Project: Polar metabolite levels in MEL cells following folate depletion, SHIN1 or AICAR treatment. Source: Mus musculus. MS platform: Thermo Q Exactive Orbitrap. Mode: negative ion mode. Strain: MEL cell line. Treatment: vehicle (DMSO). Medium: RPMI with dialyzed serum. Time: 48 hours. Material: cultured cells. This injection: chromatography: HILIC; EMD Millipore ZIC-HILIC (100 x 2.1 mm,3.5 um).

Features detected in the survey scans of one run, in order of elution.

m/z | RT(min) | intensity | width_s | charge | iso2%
351.037 | 8.77 | 7.6e4 | 9 | - | -
123.061 | 8.81 | 1.0e6 | 11 | - | -
128.983 | 8.81 | 9.9e5 | 48 | - | -
179.019 | 8.81 | 6.2e5 | 20 | - | -
166.054 | 8.81 | 4.6e5 | 18 | - | -
313.023 | 8.81 | 4.1e5 | 18 | - | -
341.036 | 8.81 | 3.3e5 | 11 | - | -
130.014 | 8.81 | 3.2e5 | 41 | - | -
157.011 | 8.81 | 2.6e5 | 11 | - | -
324.046 | 8.81 | 2.6e5 | 36 | - | -
494.095 | 8.81 | 1.8e5 | 11 | - | -
131.035 | 8.81 | 1.7e5 | 23 | - | -
124.988 | 8.81 | 1.7e5 | 36 | - | -
231.051 | 8.81 | 1.6e5 | 9 | - | -
139.003 | 8.81 | 1.5e5 | 18 | - | -
264.072 | 8.81 | 1.3e5 | 16 | - | -
100.988 | 8.81 | 1.3e5 | 34 | - | -
112.987 | 8.81 | 1.1e5 | 9 | - | -
100.004 | 8.81 | 1.1e5 | 18 | - | -
163.073 | 8.84 | 7.6e5 | 14 | - | -
317.032 | 8.84 | 6.8e5 | 27 | - | -
135.024 | 8.84 | 5.4e5 | 18 | - | -
308.098 | 8.84 | 3.5e5 | 11 | - | -
486.109 | 8.84 | 3.3e5 | 14 | - | -
274.056 | 8.84 | 3.3e5 | 16 | - | -
331.071 | 8.84 | 3.2e5 | 14 | - | -
323.062 | 8.84 | 3.0e5 | 25 | - | -
248.046 | 8.84 | 2.8e5 | 20 | - | -
260.041 | 8.84 | 2.6e5 | 25 | - | -
319.086 | 8.84 | 2.5e5 | 43 | - | -
363.067 | 8.84 | 2.5e5 | 9 | - | -
229.035 | 8.84 | 2.2e5 | 25 | - | -
393.078 | 8.84 | 2.0e5 | 11 | - | -
123.020 | 8.84 | 1.9e5 | 14 | - | -
88.988 | 8.84 | 1.9e5 | 41 | - | -
318.064 | 8.84 | 1.8e5 | 18 | - | -
359.046 | 8.84 | 1.6e5 | 11 | - | -
359.071 | 8.84 | 1.6e5 | 9 | - | -
78.958 | 8.84 | 1.6e5 | 9 | - | -
322.058 | 8.84 | 1.6e5 | 27 | - | -
130.087 | 8.84 | 1.3e5 | 77 | - | -
389.065 | 8.84 | 1.2e5 | 9 | - | -
237.061 | 8.84 | 1.2e5 | 23 | - | -
223.033 | 8.84 | 1.1e5 | 11 | - | -
138.019 | 8.84 | 1.1e5 | 25 | - | -
188.056 | 8.84 | 1.0e5 | 18 | - | -
305.025 | 8.84 | 1.0e5 | 11 | - | -
202.049 | 8.84 | 9.9e4 | 14 | - | -
123.902 | 8.84 | 9.7e4 | 39 | - | -
182.009 | 8.84 | 9.0e4 | 9 | - | -
233.066 | 8.84 | 8.7e4 | 18 | - | -
240.014 | 8.84 | 7.9e4 | 11 | - | -
218.030 | 8.88 | 5.1e5 | 18 | - | -
458.154 | 8.88 | 4.4e5 | 11 | - | -
297.046 | 8.88 | 3.7e5 | 20 | - | -
337.088 | 8.88 | 3.1e5 | 11 | - | -
242.030 | 8.88 | 2.8e5 | 16 | - | -
261.061 | 8.88 | 2.1e5 | 20 | - | -
271.067 | 8.88 | 2.0e5 | 20 | - | -
170.043 | 8.88 | 1.5e5 | 14 | - | -
291.083 | 8.88 | 1.3e5 | 23 | - | -
418.112 | 8.88 | 1.2e5 | 11 | - | -
146.046 | 8.88 | 1.1e5 | 41 | - | -
200.020 | 8.88 | 1.0e5 | 36 | - | -
235.057 | 8.88 | 9.8e4 | 11 | - | -
512.088 | 8.88 | 9.6e4 | 10 | - | -
314.072 | 8.88 | 9.4e4 | 20 | - | -
153.030 | 8.88 | 8.3e4 | 14 | - | -
375.085 | 8.92 | 9.4e5 | 11 | 1 | -
439.148 | 8.92 | 8.4e5 | 14 | 1 | -
242.079 | 8.92 | 7.5e5 | 14 | - | -
292.072 | 8.92 | 7.1e5 | 16 | - | -
392.132 | 8.92 | 5.9e5 | 16 | - | -
428.109 | 8.92 | 5.6e5 | 11 | - | -
135.025 | 8.92 | 3.7e5 | 11 | - | -
241.072 | 8.92 | 3.4e5 | 14 | - | -
367.099 | 8.92 | 3.1e5 | 9 | - | -
181.027 | 8.92 | 2.5e5 | 14 | - | -
316.116 | 8.92 | 2.4e5 | 14 | - | -
234.061 | 8.92 | 2.0e5 | 18 | - | -
374.089 | 8.92 | 2.0e5 | 9 | - | -
130.056 | 8.92 | 2.0e5 | 11 | - | -
219.070 | 8.92 | 2.0e5 | 11 | - | -
230.019 | 8.92 | 1.8e5 | 14 | - | -
513.198 | 8.92 | 1.8e5 | 9 | - | -
294.069 | 8.92 | 1.6e5 | 20 | - | -
316.036 | 8.92 | 1.5e5 | 50 | - | -
134.988 | 8.92 | 1.4e5 | 11 | - | -
118.998 | 8.92 | 1.4e5 | 39 | - | -
156.030 | 8.92 | 1.4e5 | 18 | - | -
607.175 | 8.92 | 1.3e5 | 9 | - | -
318.115 | 8.92 | 1.0e5 | 9 | - | -
154.014 | 8.92 | 9.8e4 | 32 | - | -
109.040 | 8.92 | 7.8e4 | 14 | - | -
168.015 | 8.92 | 7.6e4 | 9 | - | -
300.085 | 8.92 | 7.0e4 | 11 | - | -
516.120 | 8.94 | 1.2e5 | 10 | 1 | 5
211.001 | 8.96 | 9.3e5 | 14 | - | -
226.048 | 8.96 | 8.4e5 | 14 | - | -
114.056 | 8.96 | 6.4e5 | 55 | - | -
195.051 | 8.96 | 6.4e5 | 14 | - | -
192.988 | 8.96 | 5.5e5 | 16 | - | -
387.154 | 8.96 | 4.8e5 | 11 | - | -
422.143 | 8.96 | 4.8e5 | 9 | - | -
348.057 | 8.96 | 4.7e5 | 32 | - | -
294.082 | 8.96 | 3.9e5 | 16 | - | -
152.996 | 8.96 | 3.8e5 | 11 | - | -
166.054 | 8.96 | 3.5e5 | 107 | - | -
125.001 | 8.96 | 3.1e5 | 14 | - | -
165.047 | 8.96 | 2.6e5 | 9 | - | -
215.019 | 8.96 | 2.5e5 | 14 | - | -
310.114 | 8.96 | 1.8e5 | 14 | - | -
165.031 | 8.96 | 1.8e5 | 14 | - | -
322.083 | 8.96 | 1.5e5 | 27 | - | -
320.062 | 8.96 | 1.3e5 | 23 | - | -
575.199 | 8.96 | 1.3e5 | 9 | - | -
110.024 | 8.96 | 1.3e5 | 43 | - | -
430.112 | 8.96 | 1.3e5 | 14 | - | -
282.091 | 8.96 | 1.3e5 | 11 | - | -
164.056 | 8.96 | 1.2e5 | 25 | - | -
167.011 | 8.96 | 1.2e5 | 11 | - | -
170.009 | 8.96 | 1.2e5 | 25 | - | -
285.046 | 8.96 | 1.2e5 | 18 | - | -
258.061 | 8.96 | 1.1e5 | 36 | - | -
348.074 | 8.96 | 1.1e5 | 9 | - | -
332.110 | 8.96 | 9.8e4 | 14 | - | -
115.040 | 8.96 | 9.7e4 | 25 | - | -
219.004 | 8.96 | 9.5e4 | 14 | - | -
233.030 | 8.96 | 9.4e4 | 27 | - | -
260.012 | 8.96 | 9.1e4 | 23 | - | -
324.082 | 8.96 | 8.9e4 | 20 | - | -
155.035 | 8.96 | 8.8e4 | 11 | - | -
301.077 | 8.96 | 8.5e4 | 11 | - | -
182.993 | 8.96 | 7.6e4 | 30 | - | -
283.264 | 8.96 | 7.4e4 | 9 | - | -
213.017 | 8.96 | 7.4e4 | 9 | - | -
273.072 | 9.00 | 8.7e5 | 11 | - | -
300.016 | 9.00 | 5.6e5 | 11 | - | -
228.998 | 9.00 | 5.4e5 | 16 | - | -
92.047 | 9.00 | 5.4e5 | 11 | - | -
327.057 | 9.00 | 5.0e5 | 30 | - | -
353.089 | 9.00 | 4.8e5 | 14 | - | -
330.027 | 9.00 | 3.9e5 | 11 | 1 | -
345.066 | 9.00 | 3.9e5 | 9 | - | -
347.043 | 9.00 | 3.6e5 | 14 | - | -
664.118 | 9.00 | 2.7e5 | 16 | - | -
378.097 | 9.00 | 2.7e5 | 14 | - | -
269.014 | 9.00 | 2.6e5 | 16 | - | -
259.045 | 9.00 | 2.3e5 | 16 | - | -
352.057 | 9.00 | 2.3e5 | 16 | - | -
96.977 | 9.00 | 2.2e5 | 36 | - | -
357.067 | 9.00 | 2.1e5 | 11 | - | -
337.058 | 9.00 | 1.8e5 | 11 | - | -
245.041 | 9.00 | 1.6e5 | 14 | - | -
191.036 | 9.00 | 1.5e5 | 9 | - | -
299.020 | 9.00 | 1.5e5 | 14 | - | -
328.116 | 9.00 | 1.3e5 | 14 | - | -
83.014 | 9.00 | 1.0e5 | 32 | - | -
360.069 | 9.00 | 1.0e5 | 14 | - | -
157.013 | 9.00 | 9.5e4 | 20 | - | -
135.044 | 9.00 | 9.4e4 | 23 | - | -
436.158 | 9.00 | 9.4e4 | 11 | - | -
158.009 | 9.00 | 7.5e4 | 34 | - | -
353.053 | 9.03 | 8.3e5 | 16 | 1 | -
365.053 | 9.03 | 3.5e5 | 14 | - | -
381.084 | 9.03 | 2.4e5 | 14 | - | -
177.040 | 9.03 | 1.9e5 | 18 | - | -
352.069 | 9.03 | 1.6e5 | 20 | - | -
125.024 | 9.03 | 1.5e5 | 32 | - | -
383.063 | 9.03 | 1.2e5 | 9 | - | -
442.124 | 9.03 | 1.2e5 | 14 | - | -
352.093 | 9.03 | 1.2e5 | 11 | - | -
343.033 | 9.03 | 9.6e4 | 11 | - | -
217.035 | 9.03 | 8.9e4 | 21 | - | -
98.001 | 9.03 | 8.4e4 | 16 | - | -
117.030 | 9.03 | 8.1e4 | 14 | - | -
193.035 | 9.03 | 7.0e4 | 14 | - | -
323.079 | 9.07 | 7.1e5 | 25 | - | -
351.074 | 9.07 | 6.2e5 | 25 | - | -
262.056 | 9.07 | 4.1e5 | 14 | - | -
235.045 | 9.07 | 3.0e5 | 30 | - | -
382.550 | 9.07 | 2.0e5 | 14 | - | -
351.038 | 9.07 | 1.7e5 | 14 | - | -
287.040 | 9.07 | 1.6e5 | 25 | - | -
265.056 | 9.07 | 1.5e5 | 20 | - | -
275.088 | 9.07 | 1.5e5 | 16 | - | -
335.061 | 9.07 | 1.2e5 | 14 | - | -
334.058 | 9.07 | 1.0e5 | 23 | - | -
277.056 | 9.07 | 1.0e5 | 25 | - | -
263.040 | 9.07 | 1.0e5 | 25 | - | -
317.062 | 9.07 | 9.9e4 | 9 | - | -
191.068 | 9.07 | 9.9e4 | 9 | - | -
284.040 | 9.07 | 9.5e4 | 14 | - | -
185.009 | 9.07 | 9.5e4 | 39 | - | -
186.040 | 9.07 | 9.1e4 | 25 | - | -
331.079 | 9.07 | 8.6e4 | 14 | - | -
235.026 | 9.07 | 8.6e4 | 14 | - | -
367.069 | 9.07 | 8.3e4 | 18 | - | -
419.065 | 9.07 | 8.0e4 | 9 | - | -
374.114 | 9.11 | 4.6e5 | 14 | 1 | -
203.019 | 9.11 | 4.0e5 | 14 | - | -
321.027 | 9.11 | 3.6e5 | 16 | - | -
435.078 | 9.11 | 3.5e5 | 18 | - | -
305.051 | 9.11 | 3.0e5 | 16 | - | -
192.051 | 9.11 | 2.5e5 | 11 | - | -
223.045 | 9.11 | 2.4e5 | 14 | - | -
288.072 | 9.11 | 2.4e5 | 20 | - | -
377.072 | 9.11 | 2.0e5 | 14 | - | -
302.051 | 9.11 | 2.0e5 | 18 | - | -
349.088 | 9.11 | 1.8e5 | 11 | - | -
171.041 | 9.11 | 1.5e5 | 18 | - | -
336.074 | 9.11 | 1.5e5 | 9 | - | -
103.999 | 9.11 | 1.4e5 | 43 | - | -
389.053 | 9.11 | 1.2e5 | 14 | - | -
148.033 | 9.11 | 8.9e4 | 32 | - | -
334.991 | 9.11 | 8.8e4 | 9 | - | -
243.027 | 9.11 | 8.5e4 | 9 | - | -
320.031 | 9.11 | 8.1e4 | 11 | - | -
204.999 | 9.11 | 7.6e4 | 21 | - | -
146.075 | 9.11 | 7.4e4 | 9 | - | -
376.051 | 9.11 | 6.9e4 | 16 | - | -
259.009 | 9.15 | 8.2e5 | 27 | - | -
288.035 | 9.15 | 7.4e5 | 14 | - | -
289.056 | 9.15 | 5.1e5 | 14 | - | -
318.046 | 9.15 | 5.1e5 | 11 | - | -
207.002 | 9.15 | 3.0e5 | 11 | - | -
293.032 | 9.15 | 2.9e5 | 32 | - | -
487.083 | 9.15 | 1.9e5 | 14 | - | -
316.981 | 9.15 | 1.9e5 | 11 | - | -
235.057 | 9.15 | 1.9e5 | 11 | - | -
371.046 | 9.15 | 1.8e5 | 16 | - | -
119.035 | 9.15 | 1.4e5 | 41 | - | -
246.061 | 9.15 | 1.2e5 | 11 | - | -
377.047 | 9.15 | 1.1e5 | 9 | - | -
437.020 | 9.15 | 1.1e5 | 9 | - | -
135.971 | 9.15 | 9.0e4 | 23 | - | -
321.046 | 9.15 | 8.0e4 | 23 | - | -
292.038 | 9.15 | 7.5e4 | 14 | - | -
139.015 | 9.15 | 7.5e4 | 9 | - | -
99.020 | 9.15 | 7.0e4 | 9 | - | -
379.032 | 9.15 | 6.9e4 | 14 | - | -
287.051 | 9.15 | 6.8e4 | 18 | - | -
245.030 | 9.18 | 5.0e5 | 21 | - | -
274.020 | 9.18 | 2.3e5 | 14 | - | -
189.004 | 9.18 | 1.8e5 | 23 | - | -
396.078 | 9.18 | 1.5e5 | 14 | - | -
363.057 | 9.18 | 1.4e5 | 9 | - | -
333.046 | 9.18 | 1.3e5 | 14 | - | -
353.036 | 9.18 | 1.3e5 | 16 | - | -
303.035 | 9.18 | 1.2e5 | 16 | - | -
289.067 | 9.18 | 1.2e5 | 14 | - | -
383.046 | 9.18 | 1.1e5 | 14 | - | -
74.994 | 9.18 | 8.9e4 | 41 | - | -
198.954 | 9.18 | 8.9e4 | 14 | - | -
295.048 | 9.18 | 8.7e4 | 18 | - | -
270.025 | 9.18 | 7.8e4 | 11 | - | -
258.025 | 9.18 | 7.5e4 | 16 | - | -
184.025 | 9.18 | 7.2e4 | 18 | - | -
334.078 | 9.18 | 6.8e4 | 18 | - | -
167.043 | 9.22 | 7.2e5 | 14 | - | -
130.998 | 9.22 | 6.3e5 | 39 | - | -
100.985 | 9.22 | 4.6e5 | 68 | - | -
199.036 | 9.22 | 4.3e5 | 16 | - | -
205.035 | 9.22 | 3.8e5 | 14 | - | -
168.043 | 9.22 | 2.8e5 | 11 | - | -
250.056 | 9.22 | 2.7e5 | 14 | - | -
188.020 | 9.22 | 2.2e5 | 16 | - | -
172.025 | 9.22 | 1.6e5 | 18 | - | -
349.059 | 9.22 | 1.5e5 | 27 | - | -
362.072 | 9.22 | 1.3e5 | 14 | - | -
272.041 | 9.22 | 1.2e5 | 18 | - | -
149.009 | 9.22 | 1.0e5 | 23 | - | -
405.067 | 9.22 | 9.2e4 | 16 | - | -
230.030 | 9.22 | 8.5e4 | 16 | - | -
231.098 | 9.22 | 7.3e4 | 9 | - | -
249.061 | 9.22 | 7.3e4 | 16 | - | -
283.264 | 9.22 | 6.8e4 | 11 | - | -
165.019 | 9.26 | 7.6e5 | 16 | 1 | -
337.041 | 9.26 | 6.5e5 | 14 | 1 | -
277.037 | 9.26 | 3.1e5 | 27 | - | -
355.051 | 9.26 | 2.5e5 | 11 | - | -
121.029 | 9.26 | 2.5e5 | 18 | - | -
325.041 | 9.26 | 2.4e5 | 11 | - | -
204.014 | 9.26 | 2.3e5 | 21 | - | -
125.035 | 9.26 | 2.0e5 | 50 | - | -
808.174 | 9.26 | 1.9e5 | 9 | - | -
236.023 | 9.26 | 1.8e5 | 16 | - | -
385.062 | 9.26 | 1.7e5 | 14 | - | -
175.013 | 9.26 | 1.6e5 | 9 | - | -
212.020 | 9.26 | 1.5e5 | 14 | - | -
112.988 | 9.26 | 1.5e5 | 9 | - | -
109.040 | 9.26 | 1.5e5 | 14 | - | -
135.025 | 9.26 | 1.4e5 | 11 | - | -
313.077 | 9.26 | 1.3e5 | 11 | - | -
151.999 | 9.26 | 1.3e5 | 14 | - | -
339.057 | 9.26 | 1.3e5 | 21 | - | -
247.093 | 9.26 | 1.2e5 | 14 | - | -
319.078 | 9.26 | 1.1e5 | 18 | - | -
194.009 | 9.26 | 1.1e5 | 11 | - | -
112.040 | 9.26 | 1.0e5 | 45 | - | -
344.062 | 9.26 | 9.1e4 | 14 | - | -
112.004 | 9.26 | 8.7e4 | 18 | - | -
394.063 | 9.26 | 7.6e4 | 9 | - | -
173.045 | 9.26 | 6.9e4 | 20 | - | -
217.046 | 9.30 | 7.0e5 | 14 | - | -
311.061 | 9.30 | 6.4e5 | 11 | - | -
124.007 | 9.30 | 5.2e5 | 14 | - | -
307.032 | 9.30 | 3.0e5 | 11 | - | -
364.052 | 9.30 | 2.7e5 | 11 | - | -
146.059 | 9.30 | 1.7e5 | 11 | - | -
365.036 | 9.30 | 1.5e5 | 11 | - | -
111.020 | 9.30 | 1.4e5 | 23 | - | -
684.086 | 9.30 | 1.2e5 | 9 | - | -
264.072 | 9.30 | 1.1e5 | 14 | - | -
343.076 | 9.30 | 1.1e5 | 7 | - | -
333.027 | 9.30 | 9.9e4 | 14 | - | -
534.093 | 9.30 | 9.0e4 | 11 | - | -
73.569 | 9.34 | 2.4e5 | 11 | - | -
73.568 | 9.34 | 1.9e5 | 14 | - | -
345.027 | 9.34 | 1.4e5 | 18 | - | -
794.158 | 9.34 | 1.4e5 | 9 | - | -
241.082 | 9.34 | 1.4e5 | 18 | - | -
231.062 | 9.38 | 9.8e5 | 18 | - | -
121.040 | 9.38 | 9.7e5 | 16 | - | -
153.028 | 9.38 | 6.3e5 | 11 | - | -
175.014 | 9.38 | 5.0e5 | 16 | - | -
373.038 | 9.38 | 4.4e5 | 9 | 1 | 82
361.021 | 9.38 | 3.5e5 | 18 | - | -
329.060 | 9.38 | 2.5e5 | 9 | - | -
175.085 | 9.38 | 2.0e5 | 11 | - | -
253.002 | 9.38 | 1.9e5 | 14 | - | -
409.098 | 9.38 | 1.6e5 | 32 | - | -
171.026 | 9.38 | 1.4e5 | 9 | - | -
190.035 | 9.41 | 8.7e5 | 14 | - | -
118.051 | 9.41 | 7.8e5 | 11 | - | -
201.021 | 9.41 | 5.7e5 | 14 | - | -
197.006 | 9.41 | 5.6e5 | 11 | - | -
384.018 | 9.41 | 5.5e5 | 11 | - | -
127.003 | 9.41 | 5.2e5 | 14 | - | -
113.024 | 9.41 | 3.8e5 | 50 | - | -
332.062 | 9.41 | 3.7e5 | 25 | - | -
849.118 | 9.41 | 3.6e5 | 11 | - | -
114.039 | 9.41 | 2.3e5 | 11 | - | -
95.025 | 9.41 | 2.0e5 | 11 | - | -
116.007 | 9.41 | 1.9e5 | 14 | - | -
391.032 | 9.41 | 1.8e5 | 9 | - | -
132.043 | 9.41 | 1.6e5 | 9 | - | -
170.046 | 9.41 | 1.4e5 | 27 | - | -
871.099 | 9.41 | 1.4e5 | 9 | - | -
115.999 | 9.41 | 9.8e4 | 21 | - | -
278.998 | 9.45 | 8.6e5 | 16 | - | -
358.046 | 9.45 | 6.4e5 | 14 | - | -
370.022 | 9.45 | 6.0e5 | 11 | - | -
134.045 | 9.45 | 5.5e5 | 14 | - | -
114.015 | 9.45 | 5.2e5 | 9 | - | -
292.067 | 9.45 | 4.5e5 | 16 | - | -
283.057 | 9.45 | 3.4e5 | 11 | - | -
318.063 | 9.45 | 3.0e5 | 9 | - | -
174.962 | 9.45 | 2.5e5 | 14 | - | -
278.002 | 9.45 | 2.1e5 | 11 | - | -
418.092 | 9.45 | 1.7e5 | 9 | - | -
393.048 | 9.45 | 1.6e5 | 14 | - | -
185.982 | 9.45 | 1.1e5 | 11 | - | -
232.065 | 9.45 | 1.0e5 | 16 | - | -
114.031 | 9.45 | 7.9e4 | 14 | - | -
113.012 | 9.49 | 8.6e5 | 11 | - | -
85.017 | 9.49 | 7.8e5 | 14 | - | -
98.025 | 9.49 | 7.6e5 | 16 | - | -
187.001 | 9.49 | 7.0e5 | 16 | - | -
116.024 | 9.49 | 6.6e5 | 14 | - | -
161.045 | 9.49 | 4.2e5 | 14 | - | -
115.016 | 9.49 | 3.9e5 | 16 | - | -
581.997 | 9.49 | 3.1e5 | 11 | - | -
172.025 | 9.49 | 2.3e5 | 30 | - | -
383.010 | 9.49 | 2.1e5 | 14 | - | -
378.067 | 9.49 | 1.9e5 | 32 | - | -
205.046 | 9.49 | 1.4e5 | 14 | - | -
191.996 | 9.49 | 1.3e5 | 9 | - | -
682.130 | 9.49 | 1.2e5 | 14 | - | -
163.996 | 9.49 | 1.1e5 | 14 | - | -
116.026 | 9.49 | 9.0e4 | 11 | - | -
114.015 | 9.53 | 6.4e5 | 7 | - | -
114.023 | 9.53 | 6.0e5 | 14 | - | -
245.971 | 9.53 | 5.6e5 | 11 | - | -
188.056 | 9.53 | 5.1e5 | 14 | - | -
603.991 | 9.53 | 3.2e5 | 14 | - | -
225.984 | 9.53 | 2.7e5 | 14 | - | -
241.961 | 9.53 | 2.4e5 | 9 | - | -
330.027 | 9.53 | 2.3e5 | 11 | - | -
410.972 | 9.53 | 2.0e5 | 14 | - | -
87.028 | 9.53 | 1.8e5 | 14 | - | -
154.012 | 9.53 | 1.6e5 | 11 | - | -
263.981 | 9.53 | 1.2e5 | 14 | - | -
371.000 | 9.57 | 7.8e5 | 16 | - | -
201.999 | 9.57 | 4.9e5 | 16 | - | -
139.999 | 9.57 | 3.6e5 | 18 | - | -
186.017 | 9.57 | 3.2e5 | 18 | - | -
186.019 | 9.57 | 2.9e5 | 11 | - | -
337.089 | 9.57 | 2.4e5 | 20 | - | -
121.029 | 9.57 | 1.6e5 | 73 | - | -
